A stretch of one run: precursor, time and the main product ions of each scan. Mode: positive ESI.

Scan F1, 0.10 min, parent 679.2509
strong (>30%): 337.1059 365.1357
medium (5-30%): 338.1092 366.1390
weak (<5%): 367.1439 622.0408

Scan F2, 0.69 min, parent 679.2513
strong (>30%): 337.1035 365.1351
medium (5-30%): 338.1078 366.1370
weak (<5%): 367.1441

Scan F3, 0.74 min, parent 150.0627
strong (>30%): 105.0348
medium (5-30%): 77.0412 95.0503
weak (<5%): 106.0388

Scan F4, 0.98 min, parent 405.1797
strong (>30%): 217.0746 235.0852 245.0707 263.0801
medium (5-30%): 105.0358 181.0535 199.0639 200.0714 218.0764 227.0582 341.1622

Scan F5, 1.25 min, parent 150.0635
strong (>30%): 105.0368
medium (5-30%): 77.0400 95.0492 96.0537
weak (<5%): 106.0381

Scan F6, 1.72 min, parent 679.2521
strong (>30%): 337.1055 365.1378
medium (5-30%): 338.1112 366.1393
weak (<5%): 243.0974 367.1436

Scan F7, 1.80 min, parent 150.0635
strong (>30%): 105.0362
medium (5-30%): 77.0403 95.0503 106.0377
weak (<5%): 96.0540

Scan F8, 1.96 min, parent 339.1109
strong (>30%): 337.1051
medium (5-30%): 105.0344 163.0739
weak (<5%): 199.0278

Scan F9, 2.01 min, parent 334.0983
strong (>30%): 149.0599
medium (5-30%): 105.0341 150.0628
weak (<5%): 215.0244

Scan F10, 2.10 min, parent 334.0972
strong (>30%): 149.0600
medium (5-30%): 105.0343 150.0634

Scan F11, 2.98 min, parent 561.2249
strong (>30%): 231.0546 249.0651 387.1346
medium (5-30%): 213.0435 250.0675 388.1378 405.1421
weak (<5%): 232.0573 337.1036 389.1370 527.1609

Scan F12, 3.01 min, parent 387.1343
strong (>30%): 213.0446 231.0549 249.0667
medium (5-30%): 193.0364 195.0361 232.0601 247.0229 250.0673
weak (<5%): 157.0195 387.1328

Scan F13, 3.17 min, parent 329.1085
strong (>30%): 149.0600
medium (5-30%): 105.0343 116.9863 137.0626 167.0711 181.0517 249.1084
weak (<5%): 98.9738 134.9899 159.0800 177.0058 187.0753 189.0941 261.0957

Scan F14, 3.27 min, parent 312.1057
strong (>30%): 149.0603
medium (5-30%): 105.0347 151.0391 167.0708 193.1359 240.0843 293.1873
weak (<5%): 98.9757 150.0622 181.0553 216.0578

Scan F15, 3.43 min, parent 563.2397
strong (>30%): 301.0970 319.1076
medium (5-30%): 245.0700 247.0948 263.0814 267.1556 320.1105 337.1094 563.2396
weak (<5%): 227.0589 261.0427 299.0978 302.1010 321.1266

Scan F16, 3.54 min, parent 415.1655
strong (>30%): 227.0601 245.0704 263.0811
medium (5-30%): 189.0424 209.0478 246.0736 264.0845 281.0909 415.1656
weak (<5%): 171.0314 228.0620 247.0744 265.0825 413.2175

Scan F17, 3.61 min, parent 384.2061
strong (>30%): 382.1995 384.2079
medium (5-30%): 105.0413 133.0853 245.0704 263.0823 365.1969 381.2006 381.6996

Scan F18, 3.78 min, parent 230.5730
strong (>30%): 105.0352 149.0602 179.0029 197.0133 215.0233
medium (5-30%): 77.0407 95.0506 106.0391 150.0630 160.9919 163.0276 216.0286
weak (<5%): 181.0428 201.0054

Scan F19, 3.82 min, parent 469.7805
strong (>30%): 89.0620 133.0876 177.1111 233.0813 261.1132 467.2663
medium (5-30%): 105.0317 144.0775 215.0249 221.1417 257.0688 267.0588 449.2567 468.2634

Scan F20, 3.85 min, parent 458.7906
strong (>30%): 233.0794
medium (5-30%): 89.0610 133.0864 177.1111 181.0484 219.0676 232.0746 234.0839 245.0732 249.1478 251.1268 251.1579 285.0631 457.2382

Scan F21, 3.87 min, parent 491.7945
strong (>30%): 89.0632 133.0851 144.0789 177.1115 233.0755 285.0671
medium (5-30%): 87.0455 146.0950 267.1595 281.1765 283.1600 301.0949 319.1076 489.2710

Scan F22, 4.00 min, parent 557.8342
strong (>30%): 89.0616 133.0861 166.0892 177.1123 277.0946 337.1077
medium (5-30%): 102.0692 144.0783 149.0592 151.0433 155.0966 261.1094 335.1843 555.2025

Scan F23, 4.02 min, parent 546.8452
strong (>30%): 337.1065
medium (5-30%): 233.0790 338.1100
weak (<5%): 133.0861 177.1110 339.1144

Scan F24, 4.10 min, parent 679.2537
strong (>30%): 337.1061 365.1375
medium (5-30%): 338.1106 366.1413
weak (<5%): 339.1133 363.1834 365.1951 367.1446

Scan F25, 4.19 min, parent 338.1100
strong (>30%): 149.0596 215.0190 229.0798 247.0836 336.1818 338.1096
medium (5-30%): 149.0941

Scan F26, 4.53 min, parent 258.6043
strong (>30%): 105.0349 163.0767 215.0240
medium (5-30%): 106.0379 160.9929 164.0801 179.0034 197.0137
weak (<5%): 95.0517 191.0620 193.0194 198.0208 211.0288 216.0285

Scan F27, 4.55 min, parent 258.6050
strong (>30%): 105.0350 163.0762 215.0254
medium (5-30%): 95.0507 106.0381 160.9932 164.0785 179.0019 197.0146
weak (<5%): 77.0416 123.0810 151.0304 216.0311 229.0417

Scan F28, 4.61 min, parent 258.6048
strong (>30%): 105.0346 163.0771 179.0027 197.0135 215.0244
medium (5-30%): 106.0389 160.9910 191.0589 216.0268
weak (<5%): 95.0518 133.0195 164.0795 198.0188 233.0359

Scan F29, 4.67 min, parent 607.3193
strong (>30%): 369.1983 387.2077
medium (5-30%): 261.1096 262.1144 287.1167 351.1877 365.1389 366.1406 367.1457 370.2010 388.2100 607.3209
weak (<5%): 269.1088 389.2096

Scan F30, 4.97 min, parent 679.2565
strong (>30%): 337.1069 365.1393
medium (5-30%): 285.1028 338.1109 351.2169 353.2330 366.1431 367.1222
weak (<5%): 335.1830 349.1983 352.2210 367.1821 385.1902 677.3760

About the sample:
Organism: Homo sapiens
Mass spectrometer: maXis
Preparation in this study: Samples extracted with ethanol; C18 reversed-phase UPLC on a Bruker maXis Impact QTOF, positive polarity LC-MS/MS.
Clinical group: healthy late preterm infant
Material: skin swab
Method: C18 RP-UPLC maXis Impact positive mode
Accession: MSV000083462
